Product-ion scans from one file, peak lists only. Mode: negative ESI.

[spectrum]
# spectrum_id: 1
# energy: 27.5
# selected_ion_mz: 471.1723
             mass/charge    RelativeIntensity [%]
=================================================
                 85.0295                        3
                 93.0346                        2
                173.0451                        5
                191.0563                      100

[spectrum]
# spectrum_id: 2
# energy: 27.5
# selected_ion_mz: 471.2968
             mass/charge    RelativeIntensity [%]
=================================================
                255.2331                      100
                471.2994                        6

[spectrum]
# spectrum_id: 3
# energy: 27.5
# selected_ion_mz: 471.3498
             mass/charge    RelativeIntensity [%]
=================================================
                202.1002                        1
                253.2181                        1
                287.1659                        1
                427.2834                        3
                471.3481                      100

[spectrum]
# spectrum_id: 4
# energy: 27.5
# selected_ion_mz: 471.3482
             mass/charge    RelativeIntensity [%]
=================================================
                411.1696                        1
                425.2677                        1
                471.3481                      100

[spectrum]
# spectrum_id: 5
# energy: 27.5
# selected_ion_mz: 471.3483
             mass/charge    RelativeIntensity [%]
=================================================
                303.2332                        2
                427.2856                        1
                471.3482                      100

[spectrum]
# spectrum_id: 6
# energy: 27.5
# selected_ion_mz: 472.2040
             mass/charge    RelativeIntensity [%]
=================================================
                 59.0138                        3
                 61.9883                      100

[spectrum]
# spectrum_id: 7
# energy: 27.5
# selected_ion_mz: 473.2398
             mass/charge    RelativeIntensity [%]
=================================================
                 59.0138                      100
                473.2390                        3

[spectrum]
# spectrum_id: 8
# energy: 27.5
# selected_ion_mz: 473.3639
             mass/charge    RelativeIntensity [%]
=================================================
                 59.0138                       32
                473.3642                      100

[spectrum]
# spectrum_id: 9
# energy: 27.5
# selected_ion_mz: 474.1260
             mass/charge    RelativeIntensity [%]
=================================================
                113.0245                      100

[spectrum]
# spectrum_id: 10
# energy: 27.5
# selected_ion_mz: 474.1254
             mass/charge    RelativeIntensity [%]
=================================================
                113.0245                      100
                474.1314                        2

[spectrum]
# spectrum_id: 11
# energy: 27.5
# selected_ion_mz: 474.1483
             mass/charge    RelativeIntensity [%]
=================================================
                 85.0295                        2
                191.0562                      100

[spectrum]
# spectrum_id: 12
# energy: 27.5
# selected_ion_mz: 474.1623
             mass/charge    RelativeIntensity [%]
=================================================
                 59.0139                        8
                113.0245                      100

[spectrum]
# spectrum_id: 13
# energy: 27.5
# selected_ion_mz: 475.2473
             mass/charge    RelativeIntensity [%]
=================================================
                 59.0139                       31
                 89.0244                       18
                113.0244                       16
                164.0249                       19
                182.9358                       19
                277.2177                       41
                382.8637                       19
                417.1454                       17
                448.8872                       17
                475.2472                      100

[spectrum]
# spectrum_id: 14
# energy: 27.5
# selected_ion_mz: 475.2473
             mass/charge    RelativeIntensity [%]
=================================================
                 59.0137                       18
                 60.9050                       16
                 62.0476                       16
                 77.9451                       17
                119.0453                       19
                195.8383                       19
                202.2352                       19
                279.2348                       23
                285.7646                       22
                330.3567                       24
                333.7480                       21
                342.0714                       19
                475.2469                      100

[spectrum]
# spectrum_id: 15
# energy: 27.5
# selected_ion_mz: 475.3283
             mass/charge    RelativeIntensity [%]
=================================================
                 59.0138                      100
                109.0660                        2
                163.1128                        2
                303.2689                        2

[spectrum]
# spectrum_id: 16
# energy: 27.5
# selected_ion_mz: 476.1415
             mass/charge    RelativeIntensity [%]
=================================================
                 61.9883                      100

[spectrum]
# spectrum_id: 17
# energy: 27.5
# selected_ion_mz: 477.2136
             mass/charge    RelativeIntensity [%]
=================================================
                 59.0138                      100

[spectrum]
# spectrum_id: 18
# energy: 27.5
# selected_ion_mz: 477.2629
             mass/charge    RelativeIntensity [%]
=================================================
                 68.9596                       12
                 74.0248                       19
                 78.9594                       16
                 81.9301                       18
                143.1189                       21
                441.2637                       19
                477.2639                      100

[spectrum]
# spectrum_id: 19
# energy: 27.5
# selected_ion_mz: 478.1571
             mass/charge    RelativeIntensity [%]
=================================================
                 59.0139                        3
                 61.9883                      100

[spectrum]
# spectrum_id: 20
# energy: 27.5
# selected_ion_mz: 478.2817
             mass/charge    RelativeIntensity [%]
=================================================
                 61.9883                      100

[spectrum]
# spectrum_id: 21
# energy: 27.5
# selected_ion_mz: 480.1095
             mass/charge    RelativeIntensity [%]
=================================================
                450.0627                      100
                465.0847                        3
                480.1096                       47

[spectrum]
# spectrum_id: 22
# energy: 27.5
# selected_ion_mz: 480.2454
             mass/charge    RelativeIntensity [%]
=================================================
                 59.0138                        3
                 61.9883                      100
                420.2577                        4

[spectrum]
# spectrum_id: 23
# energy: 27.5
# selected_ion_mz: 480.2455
             mass/charge    RelativeIntensity [%]
=================================================
                 61.9883                      100

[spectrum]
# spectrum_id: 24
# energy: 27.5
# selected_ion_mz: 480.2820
             mass/charge    RelativeIntensity [%]
=================================================
                 61.9883                      100

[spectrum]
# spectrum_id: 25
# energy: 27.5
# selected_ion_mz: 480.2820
             mass/charge    RelativeIntensity [%]
=================================================
                 61.9883                      100

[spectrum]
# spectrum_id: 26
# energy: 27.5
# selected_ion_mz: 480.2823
             mass/charge    RelativeIntensity [%]
=================================================
                 61.9883                      100

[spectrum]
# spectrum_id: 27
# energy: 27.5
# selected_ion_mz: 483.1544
             mass/charge    RelativeIntensity [%]
=================================================
                 96.9600                      100

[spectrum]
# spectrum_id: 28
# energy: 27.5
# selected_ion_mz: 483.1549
             mass/charge    RelativeIntensity [%]
=================================================
                 96.9601                      100

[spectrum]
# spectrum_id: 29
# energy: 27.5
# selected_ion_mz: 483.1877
             mass/charge    RelativeIntensity [%]
=================================================
                121.0295                      100

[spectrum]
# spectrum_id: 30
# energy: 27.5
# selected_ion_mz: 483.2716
             mass/charge    RelativeIntensity [%]
=================================================
                 61.9883                      100
                255.2326                        3

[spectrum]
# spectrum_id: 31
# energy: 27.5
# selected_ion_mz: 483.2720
             mass/charge    RelativeIntensity [%]
=================================================
                 61.9883                      100
                255.2332                        6
                483.2740                        4

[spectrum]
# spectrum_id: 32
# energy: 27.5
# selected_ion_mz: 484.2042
             mass/charge    RelativeIntensity [%]
=================================================
                 61.9883                      100

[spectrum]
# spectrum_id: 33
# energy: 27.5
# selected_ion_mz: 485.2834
             mass/charge    RelativeIntensity [%]
=================================================
                 78.9591                        1
                469.2488                        1
                485.2834                      100

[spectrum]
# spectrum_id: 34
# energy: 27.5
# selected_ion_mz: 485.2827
             mass/charge    RelativeIntensity [%]
=================================================
                453.2646                        2
                485.2835                      100

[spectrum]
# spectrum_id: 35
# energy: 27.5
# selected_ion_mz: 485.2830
             mass/charge    RelativeIntensity [%]
=================================================
                 59.0138                       11
                373.9594                        1
                425.3747                        1
                469.2525                        1
                485.2832                      100

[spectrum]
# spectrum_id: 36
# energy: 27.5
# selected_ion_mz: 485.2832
             mass/charge    RelativeIntensity [%]
=================================================
                 59.0138                        1
                469.2522                        1
                485.2834                      100

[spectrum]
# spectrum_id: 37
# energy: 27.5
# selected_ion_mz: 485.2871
             mass/charge    RelativeIntensity [%]
=================================================
                 61.9883                      100
                485.2843                       24

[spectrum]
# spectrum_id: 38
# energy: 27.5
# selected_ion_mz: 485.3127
             mass/charge    RelativeIntensity [%]
=================================================
                 83.0139                       41
                131.0349                        4
                255.2332                      100
                485.3103                        4

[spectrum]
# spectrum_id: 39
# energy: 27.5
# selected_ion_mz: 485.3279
             mass/charge    RelativeIntensity [%]
=================================================
                413.2706                        1
                441.2662                        3
                485.3275                      100

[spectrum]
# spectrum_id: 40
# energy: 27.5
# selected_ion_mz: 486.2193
             mass/charge    RelativeIntensity [%]
=================================================
                 61.9883                      100

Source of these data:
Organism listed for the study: Coptis chinensis
Instrument: Q Exactive
Project: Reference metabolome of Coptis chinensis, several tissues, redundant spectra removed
